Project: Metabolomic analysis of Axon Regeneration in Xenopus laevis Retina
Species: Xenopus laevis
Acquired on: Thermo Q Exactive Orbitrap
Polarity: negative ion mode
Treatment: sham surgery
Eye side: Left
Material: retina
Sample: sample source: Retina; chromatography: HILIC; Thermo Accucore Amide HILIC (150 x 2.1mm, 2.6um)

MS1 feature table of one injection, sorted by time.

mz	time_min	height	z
159.8593	4.32	4.1e4	-
497.7269	4.32	4.0e4	-
194.9882	4.32	3.6e4	-
267.8482	4.32	3.6e4	-
248.9606	4.32	3.5e4	-
180.9725	4.32	3.5e4	-
140.9852	4.32	3.3e4	-
386.0751	4.32	3.3e4	-
391.1894	4.32	3.3e4	-
261.8132	4.32	3.2e4	-
125.8720	4.32	3.2e4	-
187.8606	4.32	3.1e4	-
265.8511	4.32	3.1e4	-
126.8799	4.32	2.9e4	-
87.7193	4.32	2.9e4	-
221.8004	4.32	2.9e4	-
307.9610	4.32	2.8e4	-
300.0969	4.32	2.8e4	-
219.0905	4.32	2.7e4	-
336.0784	4.32	2.7e4	-
217.8599	4.32	2.5e4	-
183.8341	4.32	2.5e4	-
139.0010	4.32	2.5e4	-
221.8424	4.32	2.4e4	-
87.7171	4.32	2.4e4	-
293.0895	4.32	2.3e4	-
495.7297	4.32	2.2e4	-
87.7198	4.32	2.1e4	-
223.7980	4.32	2.1e4	-
298.0967	4.32	2.0e4	-
189.8576	4.32	1.9e4	-
153.9914	4.32	1.9e4	-
191.0001	4.32	1.8e4	-
199.7287	4.32	1.8e4	-
91.8757	4.32	1.7e4	-
490.0723	4.32	1.7e4	-
293.1147	4.32	1.7e4	-
158.0716	4.32	1.6e4	-
72.9419	4.32	1.6e4	-
127.8691	4.32	1.6e4	-
110.8979	4.32	1.6e4	-
321.1031	4.32	1.6e4	-
264.1356	4.32	1.5e4	-
789.4680	4.32	1.4e4	-
129.0547	4.32	1.4e4	-
395.1759	4.32	1.4e4	-
118.0037	4.32	1.2e4	-
87.7231	4.32	9.9e3	-
173.0844	4.37	7.2e4	-
172.1028	4.37	5.2e3	-
112.9868	4.39	1.1e4	-
166.8331	4.44	3.8e4	-
197.8137	4.48	6.7e4	-
199.7991	4.48	6.6e4	-
84.0079	4.48	1.6e4	-
195.7374	4.48	1.5e4	-
215.8683	4.50	8.7e4	-
172.0833	4.50	8.4e4	-
184.0741	4.50	8.3e4	-
195.8160	4.50	7.9e4	-
211.8307	4.50	7.8e4	-
156.0560	4.50	7.2e4	-
102.9557	4.50	6.5e4	-
209.0615	4.50	5.6e4	-
127.8964	4.50	5.1e4	-
157.8624	4.50	5.1e4	-
217.8654	4.50	4.9e4	-
94.9239	4.50	4.6e4	-
208.8369	4.50	4.6e4	-
180.9726	4.50	4.4e4	-
231.9317	4.50	3.9e4	-
146.9378	4.50	3.7e4	-
328.1284	4.50	3.6e4	-
421.2273	4.50	3.5e4	-
126.8800	4.50	3.5e4	-
186.0016	4.50	3.4e4	-
879.1743	4.50	3.2e4	-
89.0233	4.50	3.1e4	-
267.8482	4.50	3.1e4	-
159.8594	4.50	3.1e4	-
217.8599	4.50	3.0e4	-
107.9847	4.50	2.9e4	-
300.0971	4.50	2.6e4	-
186.0183	4.50	2.6e4	-
898.3368	4.50	2.5e4	-
75.0075	4.50	2.4e4	-
96.9590	4.50	2.4e4	-
71.0126	4.50	2.2e4	-
293.1763	4.50	2.2e4	-
178.9768	4.50	2.2e4	-
172.0811	4.50	2.2e4	-
197.7342	4.50	2.1e4	-
264.1358	4.50	2.1e4	-
211.0586	4.50	2.1e4	-
197.8365	4.50	2.0e4	-
128.9320	4.50	1.9e4	-
172.1175	4.50	1.9e4	-
229.8842	4.50	1.8e4	-
254.1069	4.50	1.8e4	-
172.1109	4.50	1.8e4	-
